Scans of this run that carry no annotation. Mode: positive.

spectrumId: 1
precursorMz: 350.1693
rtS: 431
mass_to_charge: [327.164, 309.159, 328.162, 329.159, 325.140, 213.055, 325.176, 229.055, 305.136, 307.134, 257.101, 89.055, 311.158, 238.060]
height: [1000, 176, 135, 116, 95, 92, 78, 73, 69, 69, 58, 57, 56, 55]

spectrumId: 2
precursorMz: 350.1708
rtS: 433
mass_to_charge: [327.161, 328.162, 307.132, 325.171, 309.158, 185.156, 236.039, 205.189, 224.968, 195.003, 316.744, 153.024, 181.071, 253.094]
height: [1000, 267, 197, 187, 142, 84, 83, 79, 79, 76, 75, 74, 73, 70]

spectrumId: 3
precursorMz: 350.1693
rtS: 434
mass_to_charge: [327.162, 309.150, 328.162, 307.134, 219.079, 325.166, 329.167, 310.153, 215.030, 197.023, 151.021, 221.099, 146.987, 257.093]
height: [1000, 309, 178, 129, 98, 84, 78, 65, 61, 60, 60, 53, 50, 47]

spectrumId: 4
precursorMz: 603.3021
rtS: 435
mass_to_charge: [483.364, 523.423, 563.381, 327.160, 309.151, 484.361, 499.361, 523.355, 524.449, 564.391, 350.169, 221.140, 529.307, 601.436]
height: [1000, 857, 687, 642, 452, 266, 262, 251, 227, 211, 178, 157, 151, 136]

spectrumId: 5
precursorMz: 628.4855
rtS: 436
mass_to_charge: [545.405, 546.407, 501.380, 133.089, 415.257, 547.401, 117.090, 177.111, 191.129, 147.104, 626.078, 470.268, 502.383, 265.189]
height: [1000, 646, 179, 174, 149, 125, 101, 85, 85, 73, 70, 63, 63, 59]

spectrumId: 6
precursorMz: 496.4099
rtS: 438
mass_to_charge: [283.176, 133.086, 479.389, 89.059, 177.116, 454.179, 455.175, 219.030, 476.020, 259.244, 219.903, 435.220, 284.285, 205.154]
height: [1000, 146, 125, 120, 75, 60, 48, 48, 38, 37, 36, 34, 34, 33]

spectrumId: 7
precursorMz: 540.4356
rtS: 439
mass_to_charge: [327.200, 133.087, 117.090, 283.171, 537.614, 177.112, 538.327, 229.140, 250.166, 173.046, 498.353, 538.627, 237.161, 432.253]
height: [1000, 907, 587, 511, 378, 365, 345, 320, 297, 267, 259, 259, 257, 257]

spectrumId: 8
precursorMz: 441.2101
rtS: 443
mass_to_charge: [418.203, 400.195, 419.207, 420.194, 307.112, 309.131, 123.118, 311.148, 439.284, 312.119, 439.364, 305.100, 291.077, 437.210]
height: [1000, 293, 201, 96, 88, 68, 54, 50, 48, 47, 45, 43, 43, 42]

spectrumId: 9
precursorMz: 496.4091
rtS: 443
mass_to_charge: [479.393, 480.398, 133.085, 89.060, 283.175, 481.401, 177.110, 329.301, 458.369, 103.075, 101.054, 479.487, 97.101, 391.340]
height: [1000, 323, 190, 142, 122, 108, 89, 52, 47, 38, 37, 31, 29, 28]

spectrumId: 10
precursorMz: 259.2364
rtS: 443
mass_to_charge: [177.164, 189.164, 178.166, 163.150, 190.168, 203.181, 121.102, 123.117, 149.132, 97.101, 175.149, 95.085, 119.086]
height: [1000, 535, 117, 101, 61, 58, 42, 37, 32, 30, 27, 23, 21]

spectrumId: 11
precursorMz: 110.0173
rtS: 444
mass_to_charge: [87.005, 110.019, 99.011, 81.939]
height: [1000, 952, 427, 300]

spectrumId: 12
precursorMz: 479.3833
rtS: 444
mass_to_charge: [177.161, 189.165, 259.241, 436.162, 133.086, 418.211, 420.207, 400.193, 441.224, 437.174, 172.957, 443.234, 286.280, 415.152]
height: [1000, 976, 908, 772, 581, 553, 512, 505, 411, 344, 343, 343, 341, 341]

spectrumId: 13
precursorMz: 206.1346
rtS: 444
mass_to_charge: [206.138, 188.128, 120.079, 187.126, 76.075, 102.058, 133.082, 166.892]
height: [1000, 172, 91, 85, 73, 51, 47, 44]

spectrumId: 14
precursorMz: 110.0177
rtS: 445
mass_to_charge: [81.938, 87.005, 99.014, 90.008]
height: [1000, 879, 799, 638]

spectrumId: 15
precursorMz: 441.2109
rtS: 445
mass_to_charge: [418.203, 419.208, 400.191, 307.113, 420.206, 315.108, 309.123, 361.162, 401.195, 241.195, 305.100, 416.211, 421.218, 89.059]
height: [1000, 453, 410, 148, 124, 106, 105, 99, 89, 85, 74, 72, 72, 65]

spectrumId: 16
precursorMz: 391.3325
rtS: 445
mass_to_charge: [195.124, 133.088, 177.110, 151.100, 89.062, 177.172, 203.178, 309.124, 117.096, 329.301, 196.126, 125.137, 356.200, 355.313]
height: [1000, 393, 381, 310, 277, 254, 215, 180, 178, 176, 175, 163, 163, 160]

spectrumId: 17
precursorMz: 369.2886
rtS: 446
mass_to_charge: [327.233, 328.230, 345.243, 346.240, 117.090, 331.365, 329.225, 199.163, 239.006, 268.270, 353.308, 327.296, 353.271, 327.728]
height: [1000, 371, 266, 146, 67, 67, 61, 59, 50, 48, 48, 40, 38, 37]

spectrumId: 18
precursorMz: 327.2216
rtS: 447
mass_to_charge: [325.269, 325.322, 155.105, 286.289, 107.086, 266.218, 268.272, 131.085, 236.046]
height: [1000, 163, 66, 64, 59, 56, 51, 36, 32]

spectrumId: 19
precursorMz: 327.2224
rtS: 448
mass_to_charge: [325.269, 327.226, 254.070, 219.206, 325.329, 220.804, 123.089, 187.004, 283.177, 255.082, 270.130, 169.065]
height: [1000, 336, 249, 240, 205, 178, 175, 139, 134, 126, 107, 46]

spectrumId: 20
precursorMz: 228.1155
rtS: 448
mass_to_charge: [228.119, 184.968, 95.976, 186.953, 204.955, 172.979, 125.139, 186.984, 145.926]
height: [1000, 108, 98, 97, 94, 87, 80, 56, 21]

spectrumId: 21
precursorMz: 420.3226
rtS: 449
mass_to_charge: [171.140, 418.302, 160.046, 183.060, 417.297, 257.192, 172.141, 391.313, 296.230, 354.172, 403.306, 364.271, 314.830, 230.044]
height: [1000, 412, 163, 163, 148, 126, 119, 111, 109, 105, 102, 95, 89, 75]

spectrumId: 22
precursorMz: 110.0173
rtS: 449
mass_to_charge: [99.012]
height: [1000]

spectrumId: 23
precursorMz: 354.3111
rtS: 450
mass_to_charge: [331.301, 188.127, 117.074, 140.087, 332.308, 103.056, 111.062, 336.307, 113.077, 101.003, 115.057, 313.297, 148.086, 317.297]
height: [1000, 315, 239, 232, 158, 144, 139, 137, 133, 130, 129, 115, 113, 113]

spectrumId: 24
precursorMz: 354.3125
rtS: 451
mass_to_charge: [331.303, 332.302, 99.064, 329.292, 333.328, 103.057, 167.182, 295.267, 189.136, 118.079, 317.096, 142.112, 295.026, 330.814]
height: [1000, 407, 240, 138, 127, 123, 112, 109, 104, 103, 99, 94, 92, 91]

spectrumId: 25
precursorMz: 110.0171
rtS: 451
mass_to_charge: [110.019, 99.014, 97.953, 87.005, 98.013, 88.003, 96.006, 81.941, 99.932]
height: [1000, 615, 291, 223, 195, 190, 175, 149, 42]

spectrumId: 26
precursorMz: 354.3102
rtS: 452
mass_to_charge: [331.303, 313.287, 332.304, 101.045, 295.312, 333.302, 314.297, 86.050, 159.120, 97.046, 199.147, 129.071, 168.920, 75.067]
height: [1000, 568, 388, 336, 223, 223, 214, 175, 175, 160, 157, 149, 145, 140]

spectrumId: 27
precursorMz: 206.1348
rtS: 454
mass_to_charge: [206.137, 188.130, 109.101, 113.060, 163.965, 170.110, 148.086]
height: [1000, 332, 64, 62, 60, 49, 36]

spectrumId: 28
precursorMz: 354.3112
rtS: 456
mass_to_charge: [331.304, 313.294, 113.077, 135.077, 131.082, 83.071, 228.128, 243.209, 115.092, 97.012, 121.064, 93.036, 295.279, 336.303]
height: [1000, 431, 245, 126, 121, 97, 87, 87, 86, 85, 84, 80, 79, 79]

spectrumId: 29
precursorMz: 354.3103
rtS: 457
mass_to_charge: [331.301, 332.308, 129.073, 117.073, 313.284, 314.309, 211.101, 295.285, 115.058, 113.084, 228.152, 195.078, 99.062, 147.081]
height: [1000, 310, 210, 188, 182, 178, 134, 134, 120, 102, 102, 96, 92, 90]

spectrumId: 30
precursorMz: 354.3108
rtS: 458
mass_to_charge: [331.302, 332.304, 313.295, 314.290, 117.072, 99.062, 349.313, 171.155, 322.760, 267.247, 131.092, 295.279, 352.271, 153.023]
height: [1000, 495, 252, 200, 166, 135, 93, 89, 86, 80, 76, 73, 71, 67]

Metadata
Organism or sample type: Homo sapiens
Acquired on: maXis
Preparation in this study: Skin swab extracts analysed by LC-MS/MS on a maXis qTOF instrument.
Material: skin swab extract
Data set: skin swabs
Keywords: skin swabs, lesions
Accession: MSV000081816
